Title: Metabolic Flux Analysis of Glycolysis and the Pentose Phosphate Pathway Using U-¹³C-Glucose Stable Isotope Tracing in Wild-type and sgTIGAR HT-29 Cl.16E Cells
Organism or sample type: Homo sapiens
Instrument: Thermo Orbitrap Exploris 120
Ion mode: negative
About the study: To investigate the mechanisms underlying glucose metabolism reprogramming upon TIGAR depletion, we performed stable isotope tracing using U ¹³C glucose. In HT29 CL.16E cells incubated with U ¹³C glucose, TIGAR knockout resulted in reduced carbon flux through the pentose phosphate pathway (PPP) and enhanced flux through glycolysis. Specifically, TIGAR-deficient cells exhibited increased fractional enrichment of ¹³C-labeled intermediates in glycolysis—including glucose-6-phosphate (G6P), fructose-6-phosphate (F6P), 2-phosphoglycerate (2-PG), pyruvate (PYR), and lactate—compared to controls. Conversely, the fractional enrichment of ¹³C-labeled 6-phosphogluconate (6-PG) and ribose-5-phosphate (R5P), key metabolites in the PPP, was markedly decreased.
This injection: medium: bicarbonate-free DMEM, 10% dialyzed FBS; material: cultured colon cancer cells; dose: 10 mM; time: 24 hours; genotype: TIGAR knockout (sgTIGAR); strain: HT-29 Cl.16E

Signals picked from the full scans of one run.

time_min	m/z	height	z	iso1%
1.59	773.7569	3.3e5	-	-
1.59	73.0295	2.9e5	-	-
1.59	911.7637	2.4e5	-	-
1.59	136.8917	2.2e5	-	-
1.59	120.0316	2.1e5	-	-
1.59	486.8762	1.7e6	-	-
1.59	571.8538	1.5e6	1	3
1.59	757.7828	8.0e5	-	-
1.59	927.7379	3.6e5	-	-
1.59	832.9904	3.5e5	1	26
1.59	663.0352	2.7e5	1	24
1.59	858.7343	2.5e5	-	-
1.59	162.9138	2.1e5	-	-
1.60	161.9136	1.6e6	-	-
1.60	587.8278	1.1e6	-	-
1.60	202.0788	1.1e6	-	-
1.60	656.8314	9.9e5	-	-
1.60	502.8502	9.8e5	-	-
1.60	134.8947	6.7e5	-	-
1.60	115.9207	5.4e5	-	-
1.60	240.9021	4.2e5	-	-
1.60	826.7865	4.2e5	-	-
1.60	241.8990	4.1e5	-	-
1.60	748.0130	4.0e5	1	20
1.60	901.9940	3.6e5	1	24
1.60	195.9060	3.2e5	-	-
1.60	917.9680	2.8e5	-	-
1.60	85.0295	2.5e5	-	-
1.60	943.7120	2.1e5	-	-
1.60	213.9165	2.0e5	-	-
1.60	1002.9451	2.0e5	-	-
1.60	152.9114	1.6e6	-	-
1.60	197.9064	6.9e5	-	-
1.60	688.7791	3.8e5	-	-
1.60	249.8920	3.6e5	-	-
1.60	986.9709	1.9e5	-	-
1.60	117.0558	1.9e5	-	-
1.61	231.9435	2.0e6	-	-
1.61	225.9266	1.5e6	-	-
1.61	161.9137	1.3e6	-	-
1.61	732.0389	6.0e5	-	-
1.61	106.9185	4.4e5	-	-
1.61	603.8017	3.4e5	-	-
1.61	129.0194	2.1e5	-	-
1.61	316.9211	9.4e5	-	-
1.61	741.8090	7.2e5	-	-
1.61	647.0613	5.7e5	-	-
1.61	203.0866	5.3e5	-	-
1.61	842.7604	5.1e5	-	-
1.61	817.0166	5.1e5	1	18
1.61	199.9017	3.1e5	-	-
1.61	201.0709	2.3e5	1	22
1.61	562.0837	2.2e5	-	-
1.61	417.8726	6.6e5	-	-
1.61	112.0517	3.9e5	-	-
1.62	101.0608	6.8e5	-	-
1.62	334.9780	6.1e5	1	11
1.62	339.9946	2.9e5	-	-
1.62	338.9913	2.3e5	-	-
1.62	208.1190	3.3e5	-	-
1.63	171.8854	3.8e5	-	-
1.63	374.8796	2.0e5	-	-
1.63	217.8782	1.9e5	-	-
1.64	119.9470	2.1e5	-	-
1.64	141.0170	1.8e6	-	-
1.65	157.0803	2.0e5	-	-
1.66	153.0670	5.7e5	-	-
1.66	110.9812	2.4e5	-	-
1.66	119.9470	2.9e5	-	-
1.66	157.0804	2.7e5	-	-
1.67	239.0834	1.9e5	-	-
1.67	240.0868	2.7e5	-	-
1.67	240.0513	2.2e5	-	-
1.67	108.0067	2.1e5	-	-
1.68	238.0446	5.9e5	1	11
1.68	243.0613	3.1e5	-	-
1.68	242.0580	2.4e5	-	-
1.68	155.0737	2.3e5	-	-
1.68	235.0700	5.0e5	-	-
1.68	158.0837	2.7e5	-	-
1.68	157.0804	2.6e5	-	-
1.69	116.9286	4.7e5	-	-
1.70	116.9286	4.4e5	-	-
1.71	141.0170	2.0e6	-	-
1.75	192.0611	2.3e5	-	-
1.77	143.9915	4.6e5	-	-
1.77	119.9470	3.3e5	-	-
1.78	191.1029	2.3e5	-	-
1.79	168.9894	3.9e5	-	-
1.79	119.9470	3.0e5	-	-
1.81	152.0295	2.8e5	-	-
1.83	236.0037	2.0e5	1	17
1.84	143.9915	4.4e5	-	-
1.84	136.0074	3.0e5	-	-
1.85	186.1136	2.7e5	-	-
1.86	163.0183	5.0e5	1	5
1.87	136.0074	3.8e5	-	-
1.88	186.1135	4.2e5	-	-
1.88	116.9286	3.4e5	-	-
1.89	112.0518	2.4e5	-	-
1.89	217.0030	6.0e5	-	-
1.89	85.0043	4.3e5	-	-
1.90	116.9286	3.3e5	-	-
1.92	143.9915	4.9e5	1	3
1.93	168.9893	3.5e5	-	-
1.97	116.9286	2.8e5	-	-
1.99	112.0518	2.8e5	-	-
2.01	116.9286	2.9e5	-	-
2.01	267.0735	2.3e5	-	-
2.03	143.9915	6.0e5	-	-
2.04	116.9286	3.0e5	-	-
2.05	85.0043	3.0e5	-	-
2.06	223.0201	2.8e5	-	-
2.07	201.0255	1.4e6	1	6
2.07	305.0231	4.2e5	-	-
2.09	116.9286	2.9e5	-	-
2.10	143.9915	5.8e5	-	-
2.10	387.0261	2.7e5	-	-
2.11	203.0231	2.1e5	-	-
2.13	234.9758	4.0e5	-	-
2.13	283.0286	1.9e5	-	-
2.14	85.0043	4.2e5	-	-
2.15	116.9286	2.9e5	-	-
2.16	148.0485	3.2e5	-	-
2.16	492.0841	2.2e5	-	-
2.17	597.1418	3.2e5	-	-
2.17	144.0666	2.5e5	-	-
2.17	86.0247	2.4e5	-	-
2.18	130.0510	9.3e5	1	7
2.18	85.0043	3.7e5	-	-
2.18	157.0619	3.6e5	-	-
2.18	160.9356	3.1e5	-	-
2.18	158.9391	1.9e5	-	-
2.18	148.0485	1.1e6	-	-
2.19	165.0689	2.7e5	-	-
2.19	702.1996	4.3e5	-	-
2.19	166.0784	3.4e5	-	-
2.19	145.0529	2.7e5	-	-
2.19	197.1547	1.9e5	-	-
2.20	115.0401	4.3e5	-	-
2.20	718.1736	2.6e5	-	-
2.20	518.1133	2.4e5	-	-
2.20	391.1251	2.3e5	1	25
2.20	72.0091	1.8e6	1	4
2.20	302.0937	5.4e5	-	-
2.20	269.0546	5.0e5	1	12
2.20	238.0947	4.7e5	-	-
2.20	275.0748	3.4e5	-	-
2.20	411.1412	3.4e5	-	-
2.20	221.1135	3.1e5	-	-
2.20	445.0915	3.0e5	-	-
2.20	103.0401	2.7e5	-	-
2.20	293.1755	2.5e5	1	18
2.20	298.1297	2.1e5	-	-
2.20	614.1795	2.0e5	-	-
2.20	303.0971	2.0e5	-	-
2.20	340.0336	2.0e5	-	-
2.21	538.1936	1.5e6	1	33
2.21	202.0788	1.1e6	-	-
2.21	620.1966	9.6e5	1	31
2.21	233.0779	7.8e5	1	7
2.21	222.0303	7.7e5	1	12
2.21	367.1065	7.2e5	-	-
2.21	301.0904	6.3e5	-	-
2.21	116.9286	5.7e5	-	-
2.21	143.0463	4.6e5	-	-
2.21	306.0834	4.2e5	1	20
2.21	274.0714	4.1e5	-	-
2.21	322.0609	4.1e5	-	-
2.21	725.2545	3.8e5	1	45
2.21	304.1005	2.8e5	-	-
2.21	554.1675	2.8e5	1	31
2.21	550.1494	2.8e5	-	-
2.21	201.0710	2.7e5	-	-
2.21	280.0126	2.4e5	-	-
2.21	240.1014	2.1e5	-	-
2.21	134.8947	2.1e5	-	-
2.21	705.1741	2.1e5	1	45
2.21	92.0345	2.1e5	-	-
2.21	269.1395	1.9e5	-	-
2.21	126.9051	1.9e5	-	-
2.21	433.1356	1.3e6	1	22
2.21	296.0736	7.4e5	1	12
2.21	203.0866	6.5e5	-	-
2.21	807.2577	3.6e5	1	52
2.21	145.0530	3.0e5	-	-
2.21	427.1187	2.7e5	-	-
2.21	436.1102	2.1e5	-	-
2.21	73.0295	2.0e5	-	-
2.21	551.1467	1.9e5	-	-
2.21	100.9336	1.9e5	-	-
2.21	239.0981	4.4e5	-	-
2.21	250.0526	3.9e5	-	-
2.21	636.1705	3.0e5	-	-
2.21	598.2021	2.6e5	1	45
2.21	146.0563	2.5e5	-	-
2.21	516.1989	2.0e5	1	37
2.22	515.1388	6.9e5	1	30
2.22	165.0690	3.4e5	1	17
2.22	493.1444	2.3e5	-	-
